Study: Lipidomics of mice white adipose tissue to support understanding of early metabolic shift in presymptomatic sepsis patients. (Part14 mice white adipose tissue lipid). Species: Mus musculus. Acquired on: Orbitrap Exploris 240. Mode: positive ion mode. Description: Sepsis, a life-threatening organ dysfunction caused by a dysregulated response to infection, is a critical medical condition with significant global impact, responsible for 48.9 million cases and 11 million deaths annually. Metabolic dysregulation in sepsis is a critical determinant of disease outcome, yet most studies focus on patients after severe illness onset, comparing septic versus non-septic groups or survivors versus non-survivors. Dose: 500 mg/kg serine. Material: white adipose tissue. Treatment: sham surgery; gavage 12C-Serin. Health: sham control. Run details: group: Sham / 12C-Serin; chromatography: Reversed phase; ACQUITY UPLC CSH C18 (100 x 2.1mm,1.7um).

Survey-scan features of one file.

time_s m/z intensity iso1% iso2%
882 910.753 4.4e5 63 -
882 1443.166 2.7e5 107 79
882 278.893 1.5e5 - -
882 700.427 1.2e5 - -
883 802.693 3.0e5 57 -
883 966.812 2.8e5 85 -
883 746.630 2.7e5 - -
883 915.707 2.4e5 58 -
883 931.680 1.9e5 - -
883 838.747 1.4e5 - -
883 1383.290 1.2e5 - -
883 992.739 1.2e5 - -
883 767.560 1.7e5 - -
885 772.645 1.6e5 - -
885 1358.312 1.5e5 - -
885 1145.347 1.1e6 102 67
885 1144.347 9.3e5 - -
887 1008.363 7.9e5 87 88
887 786.660 4.7e5 60 -
887 960.821 3.9e5 53 22
887 670.598 2.4e5 52 -
887 883.679 2.3e5 54 -
887 925.689 2.0e5 85 62
887 842.728 2.0e5 - -
887 841.688 1.8e5 - -
887 726.660 1.7e5 45 -
887 828.709 1.6e5 69 -
887 808.592 1.4e5 - -
887 798.262 1.2e5 - -
887 862.749 7.6e5 55 -
887 867.704 5.8e5 57 -
887 918.811 5.4e5 57 -
887 904.755 5.3e5 78 25
887 909.712 4.1e5 53 -
887 846.293 2.4e5 82 71
887 791.617 2.1e5 - -
887 807.590 1.5e5 - -
888 684.650 1.3e6 45 9
888 930.771 1.3e6 60 29
888 696.614 8.8e5 57 -
888 670.634 8.8e5 43 -
888 935.732 7.7e5 71 24
888 341.305 7.4e5 21 -
888 752.676 7.1e5 52 -
888 698.665 7.0e5 42 -
888 986.838 6.0e5 72 27
888 715.546 4.3e5 52 50
888 625.577 4.0e5 45 -
888 951.705 3.9e5 69 34
888 972.820 3.9e5 60 -
888 968.828 3.5e5 62 -
888 701.569 3.2e5 58 -
888 958.803 3.1e5 61 -
888 1288.102 2.9e5 102 -
888 738.661 2.9e5 59 -
888 724.643 2.9e5 - -
888 705.517 2.6e5 46 -
888 777.516 2.0e5 - -
888 1474.337 1.9e5 56 39
888 701.860 1.4e5 - -
888 783.533 1.4e5 - -
888 954.809 1.2e5 - -
888 549.416 1.2e5 - -
889 970.843 2.9e5 66 -
889 733.543 1.3e5 - -
889 710.530 1.3e5 - -
889 888.765 1.1e6 63 -
889 944.828 6.5e5 57 -
889 722.629 5.6e5 50 -
889 919.736 5.3e5 67 -
889 668.619 1.4e5 - -
890 893.720 9.2e5 64 -
890 909.696 3.7e5 - -
890 778.692 3.3e5 59 -
890 727.584 2.6e5 53 -
890 956.829 1.6e5 69 -
890 812.697 1.3e5 - -
891 1208.292 4.8e5 - -
891 915.784 4.5e5 - -
891 743.556 1.5e5 - -
891 853.729 1.3e5 78 -
891 1425.246 1.2e5 103 95
892 1318.455 1.2e6 - -
892 1304.420 4.5e5 104 79
892 1290.416 2.8e5 123 -
892 1303.420 2.7e5 - -
892 908.791 2.6e5 47 -
892 1210.291 2.2e5 37 -
892 1368.184 1.6e5 131 -
892 913.749 1.4e5 - -
892 902.778 1.3e5 - -
892 930.817 1.2e5 - -
892 634.648 1.2e5 - -
893 1458.231 3.1e5 130 -
893 802.388 2.6e5 - -
894 1278.332 2.2e5 102 -
895 980.278 8.5e5 90 88
895 932.829 2.4e5 - -
895 921.751 6.4e5 52 -
895 878.820 1.5e5 68 -
896 650.645 1.2e6 43 9
896 916.796 1.1e6 64 -
896 672.627 7.8e5 44 -
896 723.734 4.5e5 54 -
896 972.858 3.2e5 - -
896 632.634 2.9e5 50 -
896 958.843 2.4e5 62 -
896 748.644 1.5e5 - -
897 964.339 2.3e5 78 72
897 1364.279 2.0e5 - -
897 836.733 1.6e5 - -
897 957.831 1.2e5 - -
898 732.617 1.2e6 48 17
898 738.550 1.1e6 40 19
898 800.716 6.0e5 68 17
898 1308.216 5.9e5 114 -
898 1365.280 2.9e5 91 66
898 1420.169 2.2e5 81 54
898 782.082 1.3e5 - -
898 543.842 1.2e5 - -
899 786.700 5.5e5 43 -
899 757.648 4.7e5 - -
899 753.546 3.5e5 53 26
899 684.614 9.8e5 50 12
899 740.676 4.6e5 46 -
899 689.569 4.1e5 42 -
899 726.660 2.1e5 50 -
899 705.545 1.9e5 - -
899 885.694 1.7e5 - -
899 1398.266 1.7e5 - -
899 1147.327 1.7e5 101 83
899 906.814 1.4e5 60 -
899 790.586 1.4e5 - -
899 745.548 1.3e5 - -
899 646.474 1.2e5 - -
899 724.041 1.2e5 - -
900 864.764 7.7e5 60 -
900 869.719 5.9e5 50 15
900 920.825 3.2e5 61 -
900 1146.325 1.4e5 - -
900 1455.331 1.2e5 - -
901 766.692 1.3e6 54 14
901 715.585 1.1e6 55 16
901 895.736 9.3e5 59 -
901 731.560 6.5e5 47 17
901 1218.365 5.8e5 118 -
901 752.677 4.8e5 58 -
901 911.710 3.5e5 62 -
901 1401.265 2.3e5 74 -
901 907.679 2.0e5 - -
901 928.796 1.5e5 - -
901 890.780 1.3e6 62 -
901 946.843 5.4e5 54 22
901 886.750 5.3e5 56 -
901 942.812 5.2e5 67 -
901 891.704 4.0e5 55 -
901 932.830 2.8e5 80 -
902 792.708 1.1e6 50 14
902 741.600 1.0e6 51 11
902 757.577 5.4e5 54 -
902 764.674 5.3e5 41 -
902 912.766 4.8e5 64 -
902 778.693 4.8e5 48 18
902 968.828 4.5e5 69 -
902 917.720 3.4e5 79 -
902 922.755 3.3e5 - -
902 933.696 2.6e5 43 -
902 937.726 2.4e5 - -
902 973.864 2.2e5 - -
902 940.796 1.3e5 53 -
902 864.709 1.2e5 - -
902 1456.327 1.2e5 71 -
903 767.617 5.0e5 63 -
903 818.723 4.7e5 51 -
903 783.590 2.8e5 52 -
903 804.707 2.6e5 55 -
903 1399.268 2.3e5 117 -
904 762.661 1.0e6 59 -
904 620.707 7.4e5 50 -
904 1082.383 5.8e5 104 101
904 906.772 2.6e5 74 -
905 843.704 1.3e5 - -
905 1392.474 8.8e5 131 -
905 932.786 3.1e5 76 -
905 1377.438 1.6e5 - -
905 1364.434 1.6e5 103 91
905 652.661 1.4e5 - -
905 890.724 1.3e5 - -
905 778.583 1.2e5 - -
906 817.609 3.0e5 56 -
906 1378.439 2.4e5 122 105
906 816.705 2.1e5 53 -
906 838.748 1.9e5 58 -
906 937.748 1.6e5 88 -
907 793.632 6.8e5 60 19
907 812.654 5.3e5 68 -
907 809.606 4.3e5 72 26
907 919.736 2.9e5 56 -
907 920.311 1.9e5 90 83
907 833.585 1.3e5 - -
907 854.701 1.2e5 - -
907 844.741 4.7e5 57 21
907 830.725 2.8e5 61 -
907 868.716 1.8e5 - -
908 1354.346 1.8e5 72 -
908 696.687 1.3e5 - -
909 911.714 2.0e5 - -
909 906.812 1.3e5 - -
909 1248.249 1.4e5 118 -
910 933.833 1.2e5 - -
911 757.649 3.0e5 - -
911 814.692 9.8e5 52 -
911 819.647 5.3e5 49 16
911 856.741 1.9e5 62 -
911 904.795 1.3e5 84 -
912 1054.297 5.6e5 105 93
912 870.757 3.9e5 62 28
912 835.621 3.5e5 - -
912 836.625 3.0e5 34 -
912 842.718 2.0e5 49 -
912 1110.360 1.3e5 106 69
912 909.694 1.2e5 - -
913 1440.992 1.4e5 75 -
913 934.843 1.2e5 59 -
913 892.793 5.3e5 - -
913 919.815 3.2e5 - -
914 1292.384 3.2e5 119 -
914 923.766 2.3e5 - -
914 750.661 1.9e5 60 -
914 882.757 1.7e5 - -
914 974.873 1.6e5 - -
914 936.820 1.5e5 72 -
914 941.780 1.5e5 - -
914 1039.357 1.3e5 95 -
914 932.829 1.3e5 - -
914 806.722 1.2e5 - -
914 992.882 1.2e5 53 -
915 840.708 7.5e5 60 -
915 1467.006 6.2e5 82 46
915 845.664 4.1e5 54 29
915 896.773 3.0e5 - -
915 670.634 1.9e5 52 -
915 1471.958 1.8e5 87 41
915 861.636 2.7e5 63 31
915 675.590 2.7e5 50 -
915 776.677 1.8e5 63 -
916 916.738 1.9e5 60 34
917 843.244 1.4e5 - -
917 841.245 1.3e5 130 -
917 748.544 1.3e5 - -
917 802.690 1.8e5 77 -
918 1466.493 6.2e5 144 -
918 871.738 3.0e5 48 -
918 1452.458 2.9e5 113 94
918 906.852 2.0e5 67 -
918 1451.457 1.5e5 - -
918 1439.454 1.3e5 105 71
919 866.780 3.4e5 58 -
919 913.728 1.5e5 49 -
919 922.841 1.3e5 64 -
919 871.680 9.1e5 59 20
919 887.653 7.1e5 65 26
919 897.752 4.3e5 61 17
919 1156.402 3.8e5 109 -
919 908.771 3.6e5 63 -
919 948.858 2.4e5 69 -
919 828.706 1.9e5 73 -
919 833.663 1.3e5 - -
919 884.769 1.2e5 55 -
920 922.786 6.7e5 62 30
920 893.798 2.8e5 52 -
920 970.844 1.9e5 - -
921 717.600 2.2e5 50 -
921 754.692 1.4e5 - -
921 712.645 4.3e5 50 14
922 934.787 7.7e5 72 20
922 604.456 1.6e5 89 -
922 1028.283 1.2e5 95 -
923 920.770 7.3e5 74 -
923 854.723 5.9e5 59 26
923 910.786 3.2e5 58 -
923 859.679 3.0e5 58 22
923 875.653 2.6e5 68 -
923 768.708 2.6e5 42 -
923 906.683 2.1e5 - -
923 933.766 1.7e5 - -
923 738.661 4.4e5 55 -
923 794.722 2.9e5 51 -
923 743.617 2.6e5 48 -
924 942.754 2.4e5 68 35
924 994.330 1.7e5 97 88
924 947.713 1.4e5 77 -
925 963.684 1.8e5 74 -
925 769.632 8.6e5 54 13
925 820.738 7.9e5 58 17
925 785.606 4.8e5 52 18
925 806.724 3.4e5 56 -
925 764.593 2.5e5 122 -
926 878.255 3.5e5 151 -
926 216.923 1.2e5 - -
927 795.647 1.2e6 55 15
927 846.754 9.9e5 57 20
927 811.622 7.5e5 51 20
927 832.739 4.4e5 64 -
927 1128.316 4.0e5 108 -
927 1366.404 1.8e5 135 -
929 1469.022 2.3e5 82 45
929 1244.998 1.2e5 87 -
930 858.756 8.5e5 69 -
930 648.738 7.4e5 51 11
930 623.002 4.1e5 70 -
931 1065.292 1.7e5 86 -
932 996.824 1.3e5 - -
933 923.711 8.2e5 62 28
933 939.684 7.6e5 68 -
933 974.817 5.3e5 86 27
933 1231.421 3.6e5 86 71
933 960.801 3.4e5 - -
933 1230.420 2.5e5 - -
933 883.751 2.4e5 - -
933 947.786 1.9e5 - -
933 724.718 1.6e5 54 -
933 752.677 1.2e5 - -
935 724.534 1.4e5 - -
936 915.265 6.5e5 174 -
936 961.815 6.0e5 - -
936 481.412 3.4e5 - -
936 778.691 2.9e5 47 -
936 919.262 1.4e5 - -
936 549.416 1.3e5 - -
936 716.521 1.2e5 - -
936 778.915 1.2e5 - -
937 909.767 3.7e5 - -
937 834.754 1.5e5 - -
937 745.879 1.3e5 - -
937 908.549 1.8e5 67 -
937 690.501 1.8e5 - -
937 809.663 1.6e5 - -
937 805.493 1.6e5 - -
937 942.687 1.5e5 - -
937 898.169 1.4e5 - -
937 394.353 1.3e5 - -
937 598.452 1.3e5 - -
938 804.708 5.3e5 45 -
938 958.671 2.5e5 79 -
938 860.769 2.5e5 - -
938 459.361 1.7e5 - -
938 643.150 1.4e5 - -
938 682.179 1.2e5 - -
938 927.189 1.2e5 - -
939 964.833 6.7e5 56 21
939 935.781 6.3e5 - -
939 934.881 2.6e5 - -
939 984.685 2.6e5 - -
939 1442.421 2.3e5 - -
939 452.395 2.2e5 - -
939 957.670 2.2e5 - -
939 1069.350 2.1e5 98 -
939 396.332 1.9e5 - -
939 1101.805 1.8e5 - -
939 245.100 1.8e5 - -
939 596.223 1.8e5 - -
939 798.260 1.8e5 - -
939 820.604 1.6e5 - -
939 1068.349 1.5e5 - -
939 759.567 1.5e5 - -
939 227.450 1.5e5 - -
939 1444.422 1.5e5 - -
939 839.624 1.4e5 - -
939 740.555 1.4e5 - -
939 777.071 1.3e5 130 -
939 628.384 1.3e5 - -
939 487.393 1.2e5 - -
939 610.625 1.2e5 - -
939 1035.682 1.2e5 - -
939 978.849 5.2e5 76 24
939 908.770 3.4e5 - -
939 709.515 2.7e5 - -
939 344.228 2.4e5 - -
939 1260.397 2.0e5 55 -
939 644.495 1.9e5 - -
939 636.479 1.5e5 - -
939 617.466 1.3e5 - -
940 1000.834 5.1e5 88 34
940 203.086 3.9e5 - -
940 1202.334 3.1e5 - -
940 660.488 2.4e5 - -
940 720.538 1.9e5 104 -
940 1062.783 1.5e5 - -
941 830.724 1.4e6 62 23
941 949.726 8.0e5 58 22
941 886.785 7.3e5 61 -
941 965.699 5.8e5 66 69
941 835.679 5.2e5 75 -
941 1203.334 4.0e5 118 91
941 851.654 3.6e5 46 -
941 986.818 3.2e5 66 -
941 972.800 1.9e5 - -
941 613.799 1.8e5 97 -
941 700.427 1.6e5 - -
